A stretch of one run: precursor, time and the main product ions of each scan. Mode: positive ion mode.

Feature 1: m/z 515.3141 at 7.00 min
[86.0966, 3.2%]
[104.1068, 30.3%]
[146.9814, 16.2%]
[184.0734, 9.2%]
[313.2733, 20.3%]
[314.2767, 2.6%]
[415.2234, 2.6%]
[459.2485, 100.0%]
[460.2522, 15.8%]
[461.2555, 1.4%]
[478.3290, 3.6%]
[479.3333, 1.4%]
[485.7757, 1.4%]
[515.3140, 2.1%]

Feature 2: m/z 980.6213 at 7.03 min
[104.1067, 5.7%]
[184.0729, 13.2%]
[478.3294, 3.5%]
[496.3401, 100.0%]
[497.3435, 26.8%]
[498.3465, 4.4%]

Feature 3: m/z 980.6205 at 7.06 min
[104.1068, 5.1%]
[184.0728, 14.0%]
[313.2753, 1.2%]
[478.3304, 3.9%]
[496.3406, 100.0%]
[497.3447, 26.1%]
[498.3472, 4.3%]

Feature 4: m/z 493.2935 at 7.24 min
[86.0958, 3.4%]
[98.9833, 2.7%]
[104.1070, 21.2%]
[121.0996, 2.9%]
[125.0003, 8.2%]
[155.0102, 9.7%]
[170.1580, 2.6%]
[184.0368, 2.2%]
[184.0733, 100.0%]
[185.0773, 2.3%]
[313.2742, 5.8%]
[339.2907, 15.8%]
[340.2951, 3.5%]
[478.3266, 3.5%]

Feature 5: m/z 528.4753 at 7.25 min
[121.1026, 2.9%]
[155.0090, 6.0%]
[168.1390, 3.6%]
[173.0213, 4.0%]
[176.9936, 6.5%]
[186.1499, 50.4%]
[187.1533, 5.6%]
[195.0028, 12.0%]
[265.2547, 3.0%]
[326.3042, 7.7%]
[339.2892, 100.0%]
[340.2927, 22.7%]
[341.2930, 2.9%]
[528.4754, 74.9%]

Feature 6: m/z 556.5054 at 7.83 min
[118.0863, 3.4%]
[149.0745, 2.7%]
[168.1336, 3.1%]
[186.1488, 44.5%]
[187.1534, 6.6%]
[336.3204, 2.8%]
[354.3358, 8.8%]
[465.2362, 3.2%]
[556.5048, 100.0%]

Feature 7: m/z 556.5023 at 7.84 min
[186.1493, 50.5%]
[187.1510, 7.1%]
[354.3392, 7.5%]
[355.3616, 3.1%]
[556.5049, 100.0%]

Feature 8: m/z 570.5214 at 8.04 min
[182.1540, 2.2%]
[200.1647, 47.0%]
[201.1671, 5.4%]
[217.1895, 0.9%]
[271.2366, 1.2%]
[272.2417, 0.7%]
[288.2724, 0.9%]
[354.3385, 5.0%]
[355.3363, 1.2%]
[428.4173, 1.1%]
[438.4062, 0.7%]
[553.4994, 0.7%]
[568.4920, 0.9%]
[570.5205, 100.0%]

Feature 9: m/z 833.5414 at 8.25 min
[104.1066, 3.3%]
[184.0738, 100.0%]
[185.0757, 5.7%]
[335.2538, 4.4%]
[336.2662, 3.4%]
[337.2746, 2.8%]
[534.3165, 2.6%]
[537.3018, 8.1%]
[538.3120, 3.3%]
[645.5795, 2.9%]
[830.5606, 4.9%]
[831.5266, 2.5%]
[831.5642, 3.5%]
[833.5396, 81.5%]

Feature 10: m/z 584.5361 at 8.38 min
[182.1522, 3.2%]
[183.1513, 1.1%]
[186.1492, 1.5%]
[200.1649, 53.7%]
[201.1672, 9.7%]
[271.2380, 1.8%]
[368.3513, 7.6%]
[369.3547, 1.1%]
[582.5071, 1.1%]
[582.5536, 1.8%]
[584.5364, 100.0%]

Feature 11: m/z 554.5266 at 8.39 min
[127.1109, 1.6%]
[182.1529, 2.3%]
[184.1694, 67.9%]
[185.1713, 4.9%]
[255.2448, 1.1%]
[354.3374, 4.4%]
[355.3411, 1.5%]
[411.3930, 1.8%]
[412.3976, 1.4%]
[428.4238, 2.0%]
[536.5112, 2.1%]
[537.4957, 3.2%]
[552.5097, 4.5%]
[554.5260, 100.0%]

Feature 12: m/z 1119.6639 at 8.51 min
[163.0585, 14.4%]
[243.2119, 7.7%]
[261.2192, 24.9%]
[335.2571, 66.9%]
[336.2635, 13.8%]
[337.2729, 68.8%]
[338.2771, 13.2%]
[339.2898, 7.5%]
[353.2668, 6.7%]
[597.4852, 21.2%]
[598.4919, 8.3%]
[615.4973, 100.0%]
[616.5018, 41.4%]
[617.5012, 7.9%]

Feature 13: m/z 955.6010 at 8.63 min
[259.2058, 20.7%]
[261.2205, 34.4%]
[333.2425, 10.5%]
[335.2573, 100.0%]
[336.2636, 24.6%]
[337.2722, 18.5%]
[351.2546, 18.5%]
[352.2554, 7.0%]
[353.2697, 10.3%]
[595.4762, 15.3%]
[596.4740, 7.1%]
[613.4824, 52.5%]
[614.4838, 20.2%]
[615.4896, 7.2%]

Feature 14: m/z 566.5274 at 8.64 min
[98.0614, 3.0%]
[111.0791, 2.3%]
[166.1242, 3.9%]
[168.1372, 44.4%]
[169.1426, 8.7%]
[182.1537, 5.8%]
[368.3533, 3.4%]
[382.3676, 5.3%]
[456.4401, 2.8%]
[467.3646, 4.0%]
[548.5257, 2.5%]
[549.5025, 5.1%]
[564.5140, 2.6%]
[566.5264, 100.0%]

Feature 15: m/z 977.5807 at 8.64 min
[261.2203, 24.5%]
[262.2250, 9.0%]
[279.2322, 34.5%]
[280.2340, 7.8%]
[282.2766, 10.3%]
[297.2450, 6.6%]
[306.2824, 10.3%]
[335.2563, 21.8%]
[336.2564, 7.0%]
[337.2752, 17.9%]
[353.2702, 19.2%]
[354.2725, 9.5%]
[633.5129, 10.1%]
[977.5813, 100.0%]

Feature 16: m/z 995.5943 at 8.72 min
[261.2208, 2.5%]
[262.2253, 2.3%]
[279.2367, 2.3%]
[280.2381, 1.0%]
[335.2610, 1.2%]
[336.2603, 1.2%]
[353.2710, 2.2%]
[354.2781, 0.9%]
[358.1639, 1.3%]
[615.5092, 1.0%]
[699.3626, 2.0%]
[715.3464, 1.5%]
[993.5922, 1.3%]
[995.5926, 100.0%]

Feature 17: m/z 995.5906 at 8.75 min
[163.1462, 0.9%]
[243.2115, 1.9%]
[261.2234, 5.7%]
[262.2236, 2.0%]
[279.2287, 1.3%]
[297.2387, 1.4%]
[335.2599, 1.7%]
[351.2555, 0.9%]
[353.2682, 5.4%]
[354.2740, 3.7%]
[371.2780, 3.1%]
[699.3602, 2.5%]
[993.5636, 1.2%]
[995.5936, 100.0%]

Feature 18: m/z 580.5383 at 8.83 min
[180.1366, 7.8%]
[182.1542, 63.2%]
[183.1571, 13.6%]
[382.3673, 6.1%]
[439.3731, 3.5%]
[439.4279, 2.7%]
[440.3800, 2.4%]
[456.4450, 2.1%]
[562.5297, 2.1%]
[563.5168, 3.1%]
[564.5140, 4.5%]
[578.5236, 7.7%]
[580.5421, 100.0%]

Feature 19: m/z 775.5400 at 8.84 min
[184.0733, 100.0%]
[241.1962, 3.5%]
[259.2047, 7.8%]
[260.2021, 4.0%]
[306.2758, 17.5%]
[307.2809, 6.4%]
[333.2393, 5.4%]
[335.2575, 3.7%]
[337.2735, 7.4%]
[338.2733, 4.6%]
[595.4767, 3.7%]
[613.4849, 14.9%]
[614.4961, 4.4%]
[615.4931, 3.8%]

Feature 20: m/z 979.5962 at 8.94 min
[261.2208, 1.4%]
[335.2591, 2.2%]
[336.2595, 2.5%]
[337.2712, 4.2%]
[338.2786, 3.0%]
[498.2816, 0.8%]
[598.4946, 1.4%]
[615.5013, 2.0%]
[616.5026, 4.6%]
[617.5053, 1.8%]
[683.3624, 2.0%]
[684.3657, 1.3%]
[699.3530, 1.4%]
[979.5974, 100.0%]

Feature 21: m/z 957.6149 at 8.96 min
[243.2102, 6.9%]
[261.2212, 31.5%]
[262.2243, 6.6%]
[263.2367, 6.7%]
[335.2580, 77.2%]
[336.2614, 17.3%]
[337.2738, 100.0%]
[338.2773, 21.7%]
[339.2870, 6.5%]
[597.4882, 24.4%]
[598.4911, 10.6%]
[615.4988, 76.3%]
[616.5024, 32.9%]
[617.5053, 7.1%]

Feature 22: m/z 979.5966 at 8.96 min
[261.2195, 1.4%]
[262.2252, 0.7%]
[335.2609, 2.9%]
[336.2612, 2.2%]
[337.2743, 4.4%]
[338.2762, 2.7%]
[339.2834, 0.8%]
[598.4918, 1.3%]
[615.4969, 1.7%]
[616.5030, 4.4%]
[617.5063, 1.9%]
[683.3629, 1.7%]
[699.3560, 1.5%]
[979.5968, 100.0%]

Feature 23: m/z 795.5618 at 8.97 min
[184.0733, 100.0%]
[185.0759, 7.5%]
[261.2216, 5.2%]
[335.2585, 12.6%]
[336.2616, 3.7%]
[337.2726, 17.8%]
[338.2776, 3.9%]
[597.4847, 3.1%]
[615.4966, 6.8%]
[616.4940, 3.0%]
[659.5971, 2.2%]
[778.5378, 5.0%]
[779.5424, 2.5%]
[792.5544, 5.4%]

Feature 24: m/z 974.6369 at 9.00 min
[243.2104, 11.6%]
[261.2214, 33.8%]
[335.2575, 66.7%]
[336.2609, 18.7%]
[337.2751, 100.0%]
[338.2766, 22.1%]
[339.2903, 16.6%]
[353.2722, 16.9%]
[597.4896, 16.4%]
[615.4993, 95.1%]
[616.5061, 28.6%]
[617.5049, 13.1%]
[971.5851, 21.4%]
[972.5964, 19.6%]

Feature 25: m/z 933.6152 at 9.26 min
[239.2366, 4.5%]
[243.2104, 8.2%]
[261.2209, 42.7%]
[262.2245, 8.0%]
[313.2737, 100.0%]
[314.2767, 19.8%]
[317.2483, 3.1%]
[335.2579, 86.1%]
[336.2610, 18.2%]
[353.2690, 5.3%]
[573.4884, 30.8%]
[574.4912, 12.3%]
[591.4990, 30.2%]
[592.5018, 13.3%]

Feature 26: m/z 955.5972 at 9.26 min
[261.2195, 2.7%]
[313.2751, 4.8%]
[314.2777, 2.3%]
[335.2580, 3.2%]
[336.2623, 2.3%]
[337.2708, 4.1%]
[353.2673, 1.2%]
[574.4905, 1.3%]
[592.4984, 1.5%]
[613.4846, 1.4%]
[617.5122, 1.6%]
[659.3600, 1.3%]
[699.3510, 2.0%]
[955.5961, 100.0%]

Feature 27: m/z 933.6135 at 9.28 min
[239.2374, 3.8%]
[243.2099, 7.8%]
[261.2209, 38.1%]
[262.2252, 7.8%]
[313.2737, 100.0%]
[314.2774, 19.4%]
[335.2577, 82.3%]
[336.2614, 18.4%]
[337.2654, 3.6%]
[353.2687, 4.9%]
[573.4877, 26.9%]
[574.4921, 11.9%]
[591.4990, 23.8%]
[592.5015, 11.9%]

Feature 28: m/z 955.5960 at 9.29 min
[261.2213, 6.2%]
[277.2154, 7.9%]
[313.2726, 6.6%]
[314.2747, 3.3%]
[335.2580, 12.1%]
[336.2588, 3.7%]
[337.2713, 7.3%]
[339.2882, 14.3%]
[351.2535, 4.7%]
[599.5074, 5.3%]
[613.4850, 7.0%]
[614.4819, 3.7%]
[617.5122, 5.9%]
[955.5970, 100.0%]

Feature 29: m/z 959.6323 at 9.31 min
[243.2096, 6.6%]
[261.2209, 27.6%]
[335.2583, 69.3%]
[336.2612, 16.2%]
[337.2731, 6.8%]
[339.2902, 100.0%]
[340.2932, 23.3%]
[353.2692, 5.7%]
[599.5039, 28.5%]
[600.5069, 11.3%]
[617.5145, 41.9%]
[618.5173, 17.9%]
[955.5990, 6.5%]
[956.6027, 8.0%]

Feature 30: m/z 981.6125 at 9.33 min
[261.2209, 1.1%]
[306.2768, 1.3%]
[335.2569, 3.1%]
[336.2589, 1.8%]
[339.2907, 3.1%]
[340.2907, 2.6%]
[617.5167, 1.2%]
[618.5176, 2.1%]
[619.5184, 1.2%]
[685.3779, 1.7%]
[699.3528, 1.3%]
[978.5881, 1.4%]
[979.6006, 2.0%]
[981.6129, 100.0%]

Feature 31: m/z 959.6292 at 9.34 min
[243.2109, 7.0%]
[261.2215, 35.0%]
[262.2252, 7.1%]
[335.2580, 79.6%]
[336.2619, 19.7%]
[337.2705, 6.9%]
[339.2897, 100.0%]
[340.2930, 25.1%]
[599.5044, 30.7%]
[600.5074, 13.3%]
[617.5140, 44.1%]
[618.5183, 19.5%]
[955.5977, 6.5%]
[956.6038, 8.4%]

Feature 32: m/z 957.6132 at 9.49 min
[243.2110, 31.9%]
[261.2215, 100.0%]
[262.2244, 21.4%]
[279.2309, 19.6%]
[335.2596, 66.0%]
[337.2728, 51.4%]
[338.2794, 12.9%]
[353.2695, 82.7%]
[354.2726, 21.4%]
[615.4962, 78.7%]
[616.5015, 29.6%]
[617.5060, 14.7%]
[955.6006, 75.6%]
[957.6093, 17.5%]

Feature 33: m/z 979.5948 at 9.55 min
[243.2107, 1.5%]
[244.2074, 0.6%]
[261.2213, 4.6%]
[262.2239, 3.0%]
[263.2309, 0.7%]
[336.2614, 0.6%]
[353.2698, 3.7%]
[354.2724, 3.1%]
[355.2769, 0.9%]
[537.3071, 1.2%]
[538.3164, 0.6%]
[699.3560, 2.7%]
[700.3596, 1.0%]
[979.5961, 100.0%]

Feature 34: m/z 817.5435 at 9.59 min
[124.9995, 1.2%]
[184.0730, 78.4%]
[185.0759, 6.4%]
[186.0762, 2.2%]
[336.2605, 1.4%]
[337.2731, 1.9%]
[338.2825, 1.3%]
[521.3108, 7.1%]
[522.3184, 1.2%]
[537.3041, 6.8%]
[538.3122, 2.0%]
[814.6382, 3.7%]
[815.6362, 3.4%]
[817.5443, 100.0%]

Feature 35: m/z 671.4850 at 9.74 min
[131.0873, 1.1%]
[184.0722, 1.8%]
[200.2400, 1.6%]
[307.2636, 1.2%]
[319.2242, 4.0%]
[320.2278, 1.8%]
[335.2328, 1.1%]
[375.2473, 5.0%]
[391.2479, 1.3%]
[392.2384, 1.0%]
[575.4978, 1.5%]
[669.4699, 4.3%]
[671.4861, 100.0%]

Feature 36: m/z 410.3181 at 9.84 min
[81.0694, 5.1%]
[121.0995, 5.2%]
[135.1166, 4.8%]
[150.0664, 26.9%]
[151.0742, 100.0%]
[152.0786, 10.8%]
[163.0749, 8.5%]
[189.0908, 17.3%]
[191.1059, 25.1%]
[203.1059, 6.6%]
[205.1217, 7.5%]
[206.1289, 9.9%]
[218.1267, 6.5%]
[410.3179, 7.5%]

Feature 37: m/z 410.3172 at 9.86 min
[81.0715, 8.2%]
[109.1024, 5.5%]
[121.1022, 9.0%]
[123.0768, 5.8%]
[150.0672, 21.3%]
[151.0753, 100.0%]
[152.0799, 12.3%]
[163.0760, 9.0%]
[189.0921, 14.3%]
[190.0934, 4.8%]
[191.1058, 25.1%]
[203.1065, 6.9%]
[205.1220, 5.6%]
[206.1300, 9.4%]

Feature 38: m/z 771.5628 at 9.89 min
[184.0730, 100.0%]
[239.2373, 5.7%]
[243.2101, 6.1%]
[261.2216, 37.8%]
[262.2236, 8.9%]
[313.2740, 92.9%]
[314.2765, 15.3%]
[335.2581, 76.6%]
[336.2610, 17.7%]
[337.2713, 8.1%]
[573.4888, 24.1%]
[574.4897, 8.0%]
[591.4979, 10.5%]
[592.5037, 5.2%]

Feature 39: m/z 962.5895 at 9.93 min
[177.0535, 7.8%]
[261.2216, 13.3%]
[262.2233, 2.7%]
[307.2657, 2.2%]
[335.2575, 4.3%]
[336.2606, 2.8%]
[337.2723, 3.4%]
[338.2767, 2.3%]
[353.2698, 8.7%]
[354.2707, 2.4%]
[617.5137, 2.4%]
[681.3449, 8.1%]
[683.3669, 4.4%]
[962.5903, 100.0%]

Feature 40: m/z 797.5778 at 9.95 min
[184.0730, 100.0%]
[243.2101, 8.8%]
[261.2207, 37.1%]
[262.2242, 7.6%]
[265.2523, 6.9%]
[335.2584, 75.0%]
[336.2615, 15.6%]
[339.2891, 96.4%]
[340.2942, 23.1%]
[599.5040, 24.6%]
[600.5054, 7.4%]
[617.5127, 20.6%]
[618.5167, 9.6%]
[659.5979, 6.4%]

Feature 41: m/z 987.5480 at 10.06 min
[145.0274, 9.9%]
[146.0323, 1.7%]
[163.0389, 45.1%]
[164.0412, 4.1%]
[177.0543, 100.0%]
[178.0574, 12.6%]
[413.1225, 8.9%]
[414.1270, 1.9%]
[793.4913, 12.3%]
[794.4895, 6.7%]
[795.4946, 2.2%]
[807.5018, 11.3%]
[808.5109, 8.2%]
[809.5185, 1.7%]

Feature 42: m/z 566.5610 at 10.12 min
[184.1694, 57.4%]
[185.1742, 7.8%]
[255.2431, 3.3%]
[282.2790, 3.0%]
[285.2423, 7.4%]
[310.3131, 2.4%]
[337.2752, 3.5%]
[366.3716, 7.7%]
[440.4608, 2.4%]
[548.5552, 2.8%]
[549.5430, 3.2%]
[563.4943, 20.3%]
[564.4951, 9.3%]
[566.5613, 100.0%]

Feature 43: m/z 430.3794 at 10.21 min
[136.0874, 5.9%]
[137.0954, 7.1%]
[149.0968, 4.2%]
[163.1121, 3.6%]
[164.0832, 27.7%]
[165.0904, 100.0%]
[166.0940, 10.7%]
[177.0901, 6.5%]
[191.1063, 5.3%]
[203.1048, 2.4%]
[205.1213, 10.3%]
[213.0059, 2.4%]
[219.1401, 3.0%]
[430.3805, 32.8%]

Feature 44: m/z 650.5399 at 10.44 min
[149.1370, 25.7%]
[233.2228, 25.6%]
[243.2119, 37.6%]
[261.2187, 50.1%]
[319.2281, 16.4%]
[335.2607, 70.8%]
[336.2646, 16.4%]
[337.2762, 100.0%]
[338.2742, 31.8%]
[375.2531, 15.7%]
[597.4818, 20.2%]
[615.4806, 15.0%]
[647.4525, 13.6%]
[648.4886, 14.2%]

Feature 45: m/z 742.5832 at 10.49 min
[184.0732, 43.0%]
[245.2253, 5.6%]
[250.2533, 11.6%]
[262.2525, 100.0%]
[263.2553, 23.3%]
[280.2630, 14.4%]
[300.2890, 6.6%]
[532.5085, 5.2%]
[544.5095, 26.3%]
[545.5118, 8.9%]
[546.5207, 6.9%]
[562.5195, 20.7%]
[563.5221, 9.0%]
[724.5723, 5.8%]

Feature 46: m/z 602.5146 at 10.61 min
[196.1342, 5.4%]
[214.1432, 4.5%]
[304.2647, 12.5%]
[306.2791, 80.4%]
[307.2797, 19.4%]
[308.2858, 4.0%]
[321.2357, 3.6%]
[322.2750, 100.0%]
[323.2773, 22.2%]
[324.2874, 17.5%]
[340.2861, 18.3%]
[341.2914, 4.0%]
[411.3618, 6.0%]
[602.5134, 5.3%]

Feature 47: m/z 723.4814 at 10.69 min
[135.0424, 3.9%]
[145.0274, 4.3%]
[163.0386, 100.0%]
[164.0424, 10.4%]
[184.0724, 4.7%]
[250.2539, 3.7%]
[262.2523, 38.8%]
[263.2590, 8.5%]
[280.2595, 5.0%]
[295.0596, 4.4%]
[528.5079, 3.6%]
[546.5242, 8.8%]
[679.4476, 3.3%]
[708.5789, 5.8%]

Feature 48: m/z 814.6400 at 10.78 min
[184.0737, 100.0%]
[185.0727, 6.9%]
[263.2393, 5.4%]
[264.2690, 13.9%]
[280.2644, 10.2%]
[298.2668, 6.4%]
[307.2635, 7.0%]
[616.5709, 7.9%]
[617.5741, 5.5%]
[634.5805, 27.3%]
[635.5801, 8.2%]
[652.5834, 15.3%]
[653.5888, 6.1%]
[814.6367, 10.0%]

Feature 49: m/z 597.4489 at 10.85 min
[123.1149, 1.0%]
[138.1355, 0.6%]
[262.2281, 0.7%]
[313.2705, 1.2%]
[314.2775, 1.2%]
[319.2310, 1.1%]
[337.2726, 1.1%]
[338.2726, 0.7%]
[411.3647, 1.6%]
[595.3824, 1.3%]
[597.4496, 100.0%]

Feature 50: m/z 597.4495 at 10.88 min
[123.1177, 2.8%]
[313.2715, 3.6%]
[317.2064, 2.9%]
[338.2753, 3.1%]
[595.3811, 2.9%]
[597.4495, 100.0%]

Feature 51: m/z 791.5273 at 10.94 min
[184.0732, 81.8%]
[185.0771, 6.0%]
[313.2786, 2.0%]
[511.2911, 5.3%]
[512.2916, 1.9%]
[535.2889, 9.9%]
[536.2866, 1.9%]
[615.4990, 3.6%]
[616.5021, 1.6%]
[651.5397, 1.9%]
[788.6108, 5.9%]
[789.5565, 1.5%]
[789.6170, 3.8%]
[791.5288, 100.0%]

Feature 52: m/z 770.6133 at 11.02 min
[184.0734, 37.4%]
[250.2516, 11.7%]
[262.2526, 100.0%]
[263.2560, 18.5%]
[280.2622, 16.3%]
[328.3205, 6.4%]
[572.5419, 30.8%]
[573.5451, 12.3%]
[574.5522, 8.7%]
[590.5517, 23.5%]
[591.5530, 8.7%]
[627.5368, 17.2%]
[628.5436, 9.4%]
[752.6085, 10.4%]

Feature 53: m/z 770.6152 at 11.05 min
[184.0732, 100.0%]
[245.2250, 7.7%]
[262.2527, 85.7%]
[263.2545, 27.0%]
[280.2677, 11.5%]
[341.3057, 15.5%]
[572.5408, 25.9%]
[573.5391, 10.0%]
[574.5521, 8.9%]
[590.5536, 23.9%]
[627.5359, 38.2%]
[628.5352, 20.4%]
[752.6104, 8.6%]
[767.5822, 9.5%]

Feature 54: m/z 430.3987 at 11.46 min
[97.0994, 1.8%]
[164.0787, 2.2%]
[165.0900, 11.2%]
[167.0698, 2.0%]
[177.0879, 3.5%]
[189.1268, 1.5%]
[205.1255, 2.5%]
[397.3819, 1.6%]
[398.3823, 1.7%]
[427.3385, 2.2%]
[430.4047, 100.0%]

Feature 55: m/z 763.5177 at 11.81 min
[101.0707, 100.0%]
[102.0767, 6.6%]
[120.9666, 8.9%]
[145.9983, 4.1%]
[164.0077, 23.6%]
[184.0711, 9.4%]
[439.2189, 4.1%]
[599.5050, 13.5%]
[600.4919, 5.0%]
[621.4877, 23.6%]
[622.4818, 4.6%]
[719.4679, 15.6%]
[720.4670, 3.9%]
[763.5135, 11.5%]

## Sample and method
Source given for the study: food metagenome
Mass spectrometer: maXis
Extract: ethanol-water
Method: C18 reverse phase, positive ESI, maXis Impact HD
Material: food
Data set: GFOP - Food - Plate1-26;28
MassIVE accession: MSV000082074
